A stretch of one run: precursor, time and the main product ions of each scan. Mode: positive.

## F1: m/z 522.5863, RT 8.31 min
- W <10%: 247.245 / 270.319 / 299.345 / 349.991 / 473.399 / 511.887 / 518.819 / 519.385 / 520.519
- S >30%: 522.590

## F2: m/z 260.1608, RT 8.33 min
- W <10%: 106.084 / 144.041 / 147.070 / 169.973 / 176.062 / 184.074
- M 10-30%: 159.065 / 188.070
- S >30%: 175.062 / 260.164

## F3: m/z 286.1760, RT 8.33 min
- W <10%: 93.052 / 131.064 / 162.048 / 226.115
- M 10-30%: 146.054 / 187.061 / 188.069 / 200.069
- S >30%: 175.063 / 186.055

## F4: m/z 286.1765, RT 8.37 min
- W <10%: 187.064 / 201.080
- M 10-30%: 146.063 / 147.068 / 159.070 / 184.074 / 188.071
- S >30%: 175.064 / 186.057 / 286.181

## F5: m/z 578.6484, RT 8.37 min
- S >30%: 122.094 / 131.159 / 257.136 / 300.342 / 327.376 / 387.222 / 557.695 / 575.400 / 575.918 / 576.388

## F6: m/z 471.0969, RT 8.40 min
- W <10%: 128.132 / 212.843 / 254.149 / 311.287
- M 10-30%: 104.971 / 116.053 / 283.034 / 287.177 / 469.383
- S >30%: 172.114

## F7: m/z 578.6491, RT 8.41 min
- M 10-30%: 97.104 / 533.384 / 538.400
- S >30%: 298.348 / 326.398 / 404.352 / 481.340 / 517.386 / 575.413 / 576.459

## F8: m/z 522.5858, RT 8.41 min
- S >30%: 158.964 / 172.074 / 297.333 / 298.353 / 299.348 / 300.374 / 371.173 / 475.396 / 499.906 / 520.479

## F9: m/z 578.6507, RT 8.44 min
- W <10%: 111.118 / 130.153 / 299.347 / 321.158 / 325.387 / 326.377 / 359.187 / 575.392
- M 10-30%: 298.342
- S >30%: 578.658

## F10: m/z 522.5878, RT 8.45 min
- W <10%: 127.066 / 268.292 / 286.184 / 298.354 / 476.402 / 490.275 / 519.373 / 519.475
- M 10-30%: 270.315
- S >30%: 522.594

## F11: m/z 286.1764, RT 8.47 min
- M 10-30%: 146.060 / 172.074 / 176.070 / 187.060 / 198.091 / 202.089 / 284.324
- S >30%: 175.061 / 186.056 / 188.070

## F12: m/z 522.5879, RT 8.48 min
- M 10-30%: 113.136 / 297.827 / 322.176 / 451.445 / 456.334 / 520.464
- S >30%: 85.101 / 270.301 / 286.184 / 298.340

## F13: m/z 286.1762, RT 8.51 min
- W <10%: 146.058 / 159.068 / 190.080
- M 10-30%: 176.071 / 188.070 / 200.068 / 202.084
- S >30%: 175.063 / 186.053 / 286.180

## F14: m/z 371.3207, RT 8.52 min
- W <10%: 115.961 / 184.160 / 204.893 / 221.086 / 225.094 / 259.019 / 368.423
- M 10-30%: 269.267 / 369.417
- S >30%: 268.263

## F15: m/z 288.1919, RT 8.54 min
- W <10%: 162.048 / 198.089
- M 10-30%: 147.067 / 159.071 / 187.061
- S >30%: 175.060 / 186.055 / 188.068 / 286.177 / 288.194

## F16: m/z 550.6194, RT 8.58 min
- W <10%: 238.150 / 296.332 / 299.349 / 398.845 / 401.280 / 442.831 / 492.224 / 548.637
- M 10-30%: 298.347
- S >30%: 550.626

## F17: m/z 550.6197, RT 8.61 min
- W <10%: 211.154 / 253.204 / 277.176 / 297.326 / 299.356 / 456.074 / 522.253 / 523.069
- M 10-30%: 298.347
- S >30%: 550.625

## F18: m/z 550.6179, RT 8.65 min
- W <10%: 116.029 / 276.932 / 288.204 / 299.358 / 329.875 / 357.871 / 392.140 / 413.257
- M 10-30%: 298.348
- S >30%: 550.625

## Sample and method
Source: Pseudomonas aeruginosa
Mass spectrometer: microTOF LC
This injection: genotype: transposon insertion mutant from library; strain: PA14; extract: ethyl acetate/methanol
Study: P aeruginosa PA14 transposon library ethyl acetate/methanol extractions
